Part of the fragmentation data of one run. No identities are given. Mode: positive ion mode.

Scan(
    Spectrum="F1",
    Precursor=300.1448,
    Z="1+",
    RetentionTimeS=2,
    m_z=[283.0257, 282.1855, 194.9961, 152.0526, 265.1692, 255.2375, 147.1111, 242.2058, 106.0253, 264.2957, 257.8626, 213.1836, 168.1116, 240.0860],
    I=[100, 45, 15, 11, 10, 9, 7, 7, 6, 6, 5, 5, 5, 4]
)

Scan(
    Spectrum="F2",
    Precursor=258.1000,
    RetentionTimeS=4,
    m_z=[241.0454, 240.0443, 98.9380, 198.0416, 213.1350, 211.1668, 184.0482, 225.9596, 216.0998, 239.3028, 216.8117, 174.0616, 158.0774, 223.2316, 211.8523, 88.0893, 225.0786, 151.0113, 243.1681, 224.2093, 92.9388],
    I=[100, 59, 59, 37, 18, 15, 14, 13, 12, 12, 11, 11, 10, 8, 7, 6, 5, 5, 5, 4, 4]
)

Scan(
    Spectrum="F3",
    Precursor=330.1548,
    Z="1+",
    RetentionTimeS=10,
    m_z=[207.1663, 186.0120, 312.1782, 313.0632, 272.1470, 242.1388, 311.3586, 144.9611, 267.0459, 271.0634, 187.1389, 258.0031, 165.1085, 285.1375, 270.1261, 251.0020, 172.1550, 210.1591, 284.2357],
    I=[100, 31, 20, 14, 12, 8, 8, 7, 7, 6, 6, 6, 5, 5, 5, 5, 4, 4, 4]
)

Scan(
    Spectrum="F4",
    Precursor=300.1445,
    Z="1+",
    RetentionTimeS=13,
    m_z=[300.1473, 283.3476, 241.0692, 236.2645, 183.0764, 138.1007, 254.2824, 168.0900, 106.0212, 225.1801, 155.8384, 152.8418, 123.1048, 258.0220, 132.0939, 222.1656, 167.1009, 238.0986, 145.1510],
    I=[100, 17, 4, 3, 3, 2, 2, 2, 2, 2, 1, 1, 1, 1, 1, 1, 1, 1, 1]
)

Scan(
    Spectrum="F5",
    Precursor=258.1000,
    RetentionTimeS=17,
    m_z=[241.1116, 240.0759, 98.8946, 230.1049, 216.8296, 165.0159, 134.0427, 234.9357, 211.9778, 223.0952, 197.0897, 156.1173, 196.0140, 204.0934, 225.8757, 198.2237, 213.8436, 224.9681, 186.1425, 106.0558, 185.1522],
    I=[100, 86, 67, 15, 13, 13, 11, 11, 11, 11, 10, 8, 7, 6, 6, 6, 5, 4, 4, 4, 4]
)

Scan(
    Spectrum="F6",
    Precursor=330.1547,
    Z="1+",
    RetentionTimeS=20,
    m_z=[207.1721, 186.0276, 313.1701, 312.1102, 272.1658, 258.0492, 256.2508, 266.9818, 270.2484, 244.8701, 180.1898, 145.0543, 181.1121, 259.8499, 271.1393, 226.2158, 252.9397, 228.2118, 251.1197],
    I=[100, 34, 30, 23, 15, 13, 11, 9, 7, 6, 6, 6, 6, 6, 5, 5, 5, 5, 4]
)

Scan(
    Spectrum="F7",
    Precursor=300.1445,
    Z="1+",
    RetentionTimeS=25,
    m_z=[282.3278, 283.2037, 244.2044, 241.8549, 265.0765, 168.1933, 281.1500, 223.0705, 228.1826, 241.0059, 239.9096, 207.1194, 264.2285, 136.0145, 196.1146, 271.2322],
    I=[100, 69, 19, 14, 12, 11, 11, 10, 9, 8, 8, 7, 7, 6, 5, 4]
)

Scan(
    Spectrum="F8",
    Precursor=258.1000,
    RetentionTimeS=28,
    m_z=[241.1142, 240.1805, 98.9529, 139.1603, 71.0637, 183.1714, 135.0660, 203.9970, 242.0087, 186.0635, 216.9721, 213.0988, 168.1071, 179.0585, 100.0582, 152.1007],
    I=[100, 61, 48, 11, 10, 10, 9, 9, 9, 8, 7, 7, 6, 5, 5, 5]
)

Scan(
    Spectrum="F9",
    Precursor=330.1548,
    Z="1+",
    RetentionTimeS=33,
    m_z=[207.1144, 186.0569, 313.0662, 312.2941, 206.0839, 145.0746, 272.1754, 258.1119, 321.7090, 284.2176, 72.9291, 295.0527, 306.8607, 286.1509, 268.2482, 271.0432],
    I=[100, 40, 28, 25, 13, 13, 12, 9, 8, 6, 6, 6, 5, 5, 5, 4]
)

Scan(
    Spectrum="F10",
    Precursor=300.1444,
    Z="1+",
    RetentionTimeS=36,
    m_z=[283.1239, 282.0457, 265.1749, 254.2214, 240.1916, 167.9830, 210.1569, 211.1674, 221.0118, 268.0165, 215.8705, 241.0889, 238.2073, 283.7485, 257.1664, 271.2407, 83.9363, 181.0353],
    I=[100, 81, 15, 11, 10, 9, 9, 8, 7, 7, 6, 6, 5, 5, 5, 5, 5, 5]
)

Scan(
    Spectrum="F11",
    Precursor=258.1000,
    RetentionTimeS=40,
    m_z=[241.1312, 240.1360, 216.9703, 99.0006, 197.8513, 230.1450, 183.1425, 177.0813, 216.0135, 223.1706, 93.0990, 151.1481, 136.8342, 170.0983, 186.1186, 127.9264],
    I=[100, 90, 30, 30, 9, 9, 9, 9, 8, 7, 6, 6, 6, 5, 5, 5]
)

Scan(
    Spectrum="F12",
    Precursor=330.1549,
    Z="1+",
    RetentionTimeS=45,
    m_z=[330.1544, 207.0491, 186.0696, 313.3123, 272.0784, 312.3028, 267.1504, 244.9683, 145.1427, 254.0901, 302.1563, 258.0984],
    I=[100, 78, 30, 27, 22, 10, 8, 8, 5, 4, 4, 3]
)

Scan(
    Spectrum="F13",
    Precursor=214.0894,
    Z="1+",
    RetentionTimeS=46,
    m_z=[196.1313, 158.0726, 197.1194, 172.1762, 142.1133, 140.0755, 155.0656, 174.9293, 150.0455],
    I=[100, 32, 29, 25, 14, 13, 12, 6, 5]
)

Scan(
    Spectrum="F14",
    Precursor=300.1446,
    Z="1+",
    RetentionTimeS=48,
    m_z=[300.1476, 283.0640, 282.2294, 124.8923, 225.2700, 93.0309, 239.1853, 241.1939, 223.1028, 256.2865, 258.0414, 272.1758, 168.1265, 199.7632, 181.0161, 141.0970, 226.2667, 190.0108, 141.9256, 169.9326],
    I=[100, 24, 11, 5, 4, 3, 3, 2, 2, 2, 2, 2, 2, 2, 2, 1, 1, 1, 1, 1]
)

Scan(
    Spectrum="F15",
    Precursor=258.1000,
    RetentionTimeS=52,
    m_z=[240.1986, 241.2135, 99.0191, 217.0903, 195.1179, 185.2212, 212.2521, 153.1721, 145.0233, 199.1774, 169.0307, 216.2261, 130.1205, 179.1729],
    I=[100, 79, 58, 18, 14, 14, 12, 9, 9, 9, 8, 6, 5, 5]
)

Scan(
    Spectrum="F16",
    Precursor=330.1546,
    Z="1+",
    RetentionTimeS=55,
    m_z=[207.0910, 330.1550, 186.0281, 313.1402, 312.1452, 272.1800, 258.1607, 145.0358, 270.0983, 289.1303, 268.1482, 294.1014, 288.0472, 311.3642, 295.1264, 187.0541, 230.9119, 210.0593],
    I=[100, 83, 43, 33, 21, 15, 11, 10, 8, 7, 6, 6, 6, 5, 5, 4, 4, 4]
)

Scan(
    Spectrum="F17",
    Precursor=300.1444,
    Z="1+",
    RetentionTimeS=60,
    m_z=[282.9735, 282.0238, 167.9875, 253.2182, 284.8690, 242.0695, 285.9581, 240.0258, 155.1850, 176.1346, 148.8674, 273.1729, 152.1529, 164.8792, 225.2675, 197.9698, 146.0037],
    I=[100, 61, 21, 8, 7, 7, 7, 6, 6, 6, 5, 5, 5, 4, 4, 4, 4]
)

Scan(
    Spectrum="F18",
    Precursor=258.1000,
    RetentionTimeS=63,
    m_z=[241.1190, 99.0531, 240.1053, 216.9954, 167.9944, 214.8888, 128.1510, 198.0171, 223.1622, 221.9303, 184.0394, 234.9802, 211.2176, 242.0386, 170.0627, 175.8178, 180.9820, 140.0258, 158.0312, 133.9538, 179.0821, 197.0159, 216.0078, 220.2208],
    I=[100, 62, 61, 35, 27, 21, 17, 17, 17, 15, 13, 13, 12, 11, 9, 9, 8, 7, 6, 6, 6, 5, 4, 4]
)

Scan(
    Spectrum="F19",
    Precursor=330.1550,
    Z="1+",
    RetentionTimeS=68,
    m_z=[207.0338, 313.1943, 186.0440, 312.1582, 272.0625, 145.0647, 258.1323, 284.3575, 285.1630, 253.1309, 73.1064, 206.1602],
    I=[100, 38, 31, 23, 15, 10, 10, 8, 6, 5, 5, 5]
)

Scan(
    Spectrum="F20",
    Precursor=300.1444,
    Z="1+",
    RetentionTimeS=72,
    m_z=[283.0561, 282.1400, 212.2074, 201.1307, 167.9676, 265.1287, 240.1776, 238.1038, 105.9745, 241.0031, 272.1165, 258.1423, 97.0400, 199.9542, 216.1751, 135.1711, 171.0876],
    I=[100, 93, 14, 13, 12, 11, 9, 8, 7, 7, 6, 6, 5, 5, 5, 4, 4]
)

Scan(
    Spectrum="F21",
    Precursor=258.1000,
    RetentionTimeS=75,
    m_z=[241.1300, 99.0050, 240.1916, 211.9277, 155.1591, 199.1115, 215.1740, 216.8860, 109.1430, 198.1280, 206.1778, 223.1409, 177.9796, 216.0900, 76.9607, 203.8080, 201.2559, 128.1208, 222.0856, 166.1302, 147.1867, 210.2591, 137.1591, 140.1694, 186.0415, 213.0885],
    I=[100, 94, 58, 23, 23, 21, 20, 19, 19, 18, 17, 14, 14, 12, 10, 9, 8, 7, 7, 7, 6, 6, 5, 5, 4, 4]
)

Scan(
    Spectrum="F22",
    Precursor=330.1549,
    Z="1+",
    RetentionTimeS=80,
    m_z=[207.0005, 313.0884, 186.0469, 272.0910, 270.0182, 312.1114, 253.1811, 165.0654, 244.8186, 284.2203, 145.1216, 260.2898, 208.0753, 266.9932, 295.1322, 195.1822, 229.1959],
    I=[100, 30, 24, 15, 12, 11, 10, 10, 10, 8, 7, 7, 6, 6, 6, 5, 4]
)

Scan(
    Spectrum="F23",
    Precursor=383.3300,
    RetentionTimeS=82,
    m_z=[365.0078, 284.8803, 366.4017, 322.9596, 157.1286, 247.2109, 162.9862, 365.7403, 253.1192, 158.9323],
    I=[100, 52, 9, 7, 5, 4, 4, 4, 4, 4]
)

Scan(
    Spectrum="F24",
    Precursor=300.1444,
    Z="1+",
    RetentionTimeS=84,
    m_z=[283.2607, 282.2025, 200.2063, 212.2119, 265.3035, 186.1816, 114.1061, 198.1575, 256.0298, 284.0305, 168.0083, 239.1541, 226.2133, 156.0149, 258.9260, 123.1102, 241.1244, 157.1818],
    I=[100, 42, 12, 12, 12, 9, 8, 7, 7, 7, 7, 7, 6, 5, 5, 5, 5, 4]
)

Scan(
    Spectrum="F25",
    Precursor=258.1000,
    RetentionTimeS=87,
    m_z=[241.1333, 99.0532, 240.2387, 198.0218, 222.2235, 197.0957, 181.0926, 171.1887, 212.0721, 85.0998, 216.1140, 213.2042, 199.2534, 127.9919, 156.0452, 216.9928, 100.0216, 234.9640, 231.1790, 143.8690, 200.0333],
    I=[100, 63, 41, 28, 17, 12, 12, 11, 9, 9, 8, 8, 7, 7, 6, 6, 5, 5, 5, 4, 4]
)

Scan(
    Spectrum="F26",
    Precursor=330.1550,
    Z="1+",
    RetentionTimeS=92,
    m_z=[207.1578, 312.1270, 186.0997, 272.0873, 313.0185, 271.1060, 182.0454, 145.0739, 294.9960, 206.0626, 165.0750, 253.1919, 187.1034, 169.1079, 302.1370, 211.1252, 270.2467, 283.1813],
    I=[100, 28, 20, 16, 13, 10, 10, 10, 9, 8, 7, 7, 7, 6, 5, 4, 4, 4]
)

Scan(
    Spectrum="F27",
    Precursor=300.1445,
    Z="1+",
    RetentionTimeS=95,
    m_z=[283.1266, 282.0124, 212.2575, 256.1420, 167.9761, 254.1065, 225.1767, 141.0402, 209.9886, 169.1006, 180.8521, 258.1502, 91.9849, 182.1047, 238.0677, 280.0699, 180.0087, 258.9913, 139.9685, 222.1208],
    I=[100, 76, 18, 15, 11, 10, 10, 10, 8, 7, 7, 7, 6, 6, 6, 5, 5, 5, 4, 4]
)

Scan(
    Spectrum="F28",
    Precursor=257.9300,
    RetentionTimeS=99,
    m_z=[241.2674, 240.3017, 216.9592, 99.0758, 97.8784, 147.1490, 198.1572, 239.1945, 103.0946, 216.0529, 200.0566, 213.1396, 201.1789, 155.1779, 173.9929, 139.1581, 215.2701, 186.1340],
    I=[100, 58, 38, 21, 16, 12, 10, 9, 9, 8, 8, 7, 6, 6, 6, 6, 5, 5]
)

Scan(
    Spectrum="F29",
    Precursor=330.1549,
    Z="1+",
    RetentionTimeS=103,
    m_z=[207.0525, 272.1451, 312.1931, 313.1888, 185.9838, 266.9557, 269.2299, 188.0817, 73.0647, 270.2281, 187.0877, 284.0658, 259.1795, 138.0150, 285.2267, 302.2286, 193.2180, 271.1472],
    I=[100, 26, 23, 22, 18, 8, 6, 6, 5, 5, 5, 5, 5, 5, 4, 4, 4, 4]
)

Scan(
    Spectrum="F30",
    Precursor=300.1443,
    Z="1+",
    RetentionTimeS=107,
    m_z=[283.0811, 282.0857, 258.1414, 156.1169, 239.2289, 265.1870, 185.1836, 210.1874, 240.1353, 272.2248, 179.0034, 242.1242, 211.1445, 257.1344, 230.1744, 223.1223, 200.0395, 114.0056, 217.0553, 135.9479, 101.1153, 108.9762, 198.0427],
    I=[100, 71, 31, 17, 16, 15, 10, 9, 8, 8, 8, 8, 7, 7, 7, 7, 7, 7, 6, 6, 5, 5, 4]
)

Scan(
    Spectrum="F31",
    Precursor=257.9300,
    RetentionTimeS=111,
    m_z=[241.1525, 240.1850, 217.1656, 239.2133, 212.1773, 200.9034, 173.1646, 234.7288, 172.0538, 199.8706, 98.9811, 137.1138, 168.1204, 153.0910],
    I=[100, 64, 33, 27, 16, 12, 9, 7, 6, 6, 6, 5, 5, 4]
)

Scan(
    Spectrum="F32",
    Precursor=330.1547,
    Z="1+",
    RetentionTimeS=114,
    m_z=[207.0554, 313.2328, 186.0870, 312.2646, 272.3066, 145.0629, 311.1282, 258.1207, 266.9381, 165.0542],
    I=[100, 31, 30, 16, 12, 8, 7, 6, 5, 4]
)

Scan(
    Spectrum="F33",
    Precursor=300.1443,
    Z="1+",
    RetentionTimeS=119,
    m_z=[283.1078, 282.1217, 164.8213, 264.2060, 168.0292, 240.2744, 176.1145, 257.1852, 255.1508, 186.1569, 241.0832, 109.0928, 218.0660, 210.0636, 223.1834, 224.9271, 205.1682, 192.1759, 112.0501, 181.9742],
    I=[100, 47, 19, 17, 14, 13, 11, 10, 8, 8, 8, 7, 7, 7, 6, 6, 5, 5, 4, 4]
)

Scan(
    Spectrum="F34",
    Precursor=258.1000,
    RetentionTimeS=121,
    m_z=[241.1452, 239.9930, 216.8402, 98.9396, 100.0228, 196.0122, 242.0023, 170.0984, 187.0402, 167.1992, 194.2453, 215.0373, 147.1070, 230.1118, 210.0875],
    I=[100, 53, 30, 25, 11, 9, 9, 8, 8, 8, 7, 5, 4, 4, 4]
)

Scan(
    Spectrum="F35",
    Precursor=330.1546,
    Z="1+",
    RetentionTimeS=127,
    m_z=[207.0637, 313.1865, 312.2657, 186.1404, 272.2661, 145.1016, 150.9731, 294.2407, 252.8233, 295.1924, 311.6652, 254.0014, 258.1242, 288.2437, 287.2103, 284.2410, 189.1738, 252.1063, 270.2049, 210.0453],
    I=[100, 27, 21, 20, 14, 9, 7, 7, 7, 7, 7, 6, 6, 6, 6, 5, 5, 5, 5, 4]
)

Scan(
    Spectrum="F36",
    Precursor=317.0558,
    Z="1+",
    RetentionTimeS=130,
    m_z=[271.1217, 299.0701, 289.1044, 256.0227, 284.9145, 188.1581, 290.0590, 257.1144],
    I=[100, 89, 48, 6, 6, 5, 5, 5]
)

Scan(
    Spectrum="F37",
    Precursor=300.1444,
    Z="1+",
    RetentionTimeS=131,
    m_z=[283.0077, 237.0087, 269.0149, 282.1058, 256.0492, 219.0615, 223.0410, 228.0441, 272.0731, 200.1395, 242.1371, 238.0653, 265.0166, 169.0524, 214.0208, 291.3265, 271.1775, 254.1465, 195.1970, 205.1408],
    I=[100, 74, 62, 35, 34, 27, 24, 9, 9, 8, 8, 7, 6, 6, 5, 5, 5, 5, 4, 4]
)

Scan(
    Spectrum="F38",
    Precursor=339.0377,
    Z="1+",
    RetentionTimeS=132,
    m_z=[281.0313, 311.0471, 321.2753, 279.1736, 293.1523, 322.2622, 247.2925, 265.1479, 303.2700, 307.1770],
    I=[100, 55, 27, 9, 6, 6, 5, 5, 5, 4]
)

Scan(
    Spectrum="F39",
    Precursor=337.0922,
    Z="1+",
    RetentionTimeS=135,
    m_z=[319.1329, 305.0323, 300.9110, 180.8799, 309.0708, 109.0437, 291.0750, 279.1495, 295.1813, 193.0860, 119.0164, 195.0282, 219.0298, 301.7013, 237.0737, 306.1288, 277.0059, 159.9026, 263.2306, 154.0270, 276.0529, 149.1560, 166.9734, 177.0208, 153.0644, 175.1337, 236.1284, 317.1176, 321.1323, 261.0861],
    I=[100, 28, 26, 12, 12, 11, 10, 10, 10, 9, 8, 8, 8, 8, 8, 7, 7, 7, 7, 7, 7, 6, 6, 6, 5, 5, 4, 4, 4, 4]
)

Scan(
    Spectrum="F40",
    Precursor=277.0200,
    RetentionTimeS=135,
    m_z=[199.0366, 244.9975, 277.0237, 181.0262, 213.0524, 259.0131, 147.0207, 165.0312],
    I=[100, 93, 36, 17, 17, 13, 7, 4]
)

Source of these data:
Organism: Homo sapiens
MS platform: LTQ Velos ETD
Clinical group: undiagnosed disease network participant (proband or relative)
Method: LC-MS/MS lipidomics, positive mode
Material: blood plasma
Data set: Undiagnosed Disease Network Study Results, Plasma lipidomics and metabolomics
